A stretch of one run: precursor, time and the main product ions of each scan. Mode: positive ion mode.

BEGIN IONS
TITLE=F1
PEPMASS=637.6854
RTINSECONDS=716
90.983 7
158.969 14
175.137 4
226.955 34
409.272 4
438.294 11
467.310 9
496.332 6
496.836 6
505.337 4
525.350 7
554.374 4
583.394 4
634.175 9
634.418 6
634.684 5
635.408 4
637.682 100
END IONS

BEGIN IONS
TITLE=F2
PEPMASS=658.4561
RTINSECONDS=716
117.097 78
380.251 65
409.268 67
421.238 65
438.290 100
460.304 63
467.313 88
467.811 62
496.331 82
525.348 74
547.364 68
554.369 90
555.370 60
570.379 86
583.392 88
599.391 69
612.414 67
653.407 60
END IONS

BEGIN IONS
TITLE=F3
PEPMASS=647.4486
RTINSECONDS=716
117.095 56
409.272 50
410.263 48
431.286 52
438.294 62
438.794 48
447.293 64
460.809 60
461.291 74
467.316 81
468.301 47
496.336 91
496.827 50
497.319 52
525.351 100
577.371 60
583.393 59
644.935 50
END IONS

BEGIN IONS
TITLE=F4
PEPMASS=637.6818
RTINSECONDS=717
87.050 2
158.969 8
226.954 22
362.925 4
389.249 3
409.266 5
410.255 3
424.276 3
438.293 5
467.310 4
496.332 5
496.834 3
497.334 3
511.338 4
554.375 4
634.186 3
634.427 4
637.681 100
END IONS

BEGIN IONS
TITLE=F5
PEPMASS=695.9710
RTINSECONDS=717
117.096 7
226.954 11
438.290 8
453.298 6
467.311 6
525.349 8
584.376 6
659.698 6
680.462 7
681.446 6
681.703 11
681.960 7
692.465 26
692.716 16
692.968 27
693.218 12
693.470 7
695.970 100
END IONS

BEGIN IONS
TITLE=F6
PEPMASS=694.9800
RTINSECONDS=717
99.085 18
117.096 36
158.969 19
226.952 22
467.314 18
468.296 19
497.320 22
613.404 22
681.450 21
691.471 38
691.728 70
691.974 59
692.232 26
692.466 91
692.713 100
692.969 68
693.217 48
693.464 41
END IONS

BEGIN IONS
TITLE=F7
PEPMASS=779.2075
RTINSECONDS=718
117.096 7
175.138 3
389.256 4
409.271 4
431.286 4
433.282 3
438.291 5
438.793 4
447.292 4
460.304 5
467.312 7
489.322 4
489.826 3
518.346 5
525.351 4
583.399 4
737.504 5
779.207 100
END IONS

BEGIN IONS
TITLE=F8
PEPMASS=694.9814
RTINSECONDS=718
117.096 39
133.092 19
158.968 21
226.953 21
439.281 19
504.329 24
525.354 22
526.344 24
533.346 23
691.475 50
691.728 65
691.978 62
692.230 55
692.472 69
692.719 100
692.965 65
693.218 41
693.463 26
END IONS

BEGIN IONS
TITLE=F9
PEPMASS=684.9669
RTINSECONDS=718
388.248 8
417.266 7
438.293 7
446.290 6
554.373 7
562.375 8
569.388 7
670.447 7
670.698 9
670.956 10
681.227 7
681.464 45
681.709 51
681.959 50
682.210 23
682.460 16
682.708 6
684.967 100
END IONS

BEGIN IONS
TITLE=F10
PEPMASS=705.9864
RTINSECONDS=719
99.086 19
117.097 18
144.083 16
157.127 25
158.968 26
175.138 21
226.954 100
233.176 17
417.263 16
496.333 17
547.359 16
685.467 31
685.707 18
702.738 37
702.982 32
703.233 28
703.483 17
704.481 28
END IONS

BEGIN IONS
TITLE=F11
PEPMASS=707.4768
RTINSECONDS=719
117.096 5
133.090 5
226.956 6
446.286 6
482.326 6
519.336 7
526.345 6
540.365 7
540.862 5
554.370 7
670.946 6
679.451 5
695.468 5
696.222 7
704.468 5
705.467 9
705.818 7
707.475 100
END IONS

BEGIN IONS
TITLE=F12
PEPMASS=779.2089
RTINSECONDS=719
117.096 5
175.137 5
380.250 4
402.265 6
409.272 6
431.289 5
438.292 6
447.295 5
460.306 5
460.810 4
467.314 8
489.325 8
496.335 6
505.340 4
518.345 5
547.368 4
737.508 5
779.208 100
END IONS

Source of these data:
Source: Mus musculus
Acquired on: impact
Material: feces
Health: Chagas disease (infected)
Treatment: Trypanosoma cruzi infection (CL+Luc)
Extract: 50% methanol
Infection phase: post
Method: LC-MS C18 positive ESI, maXis Impact
Latitude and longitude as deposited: 32.84 N, 117.26 W
Time: day 7 post-infection
Tags: Chagas, fecal, Trypanosoma cruzi
MassIVE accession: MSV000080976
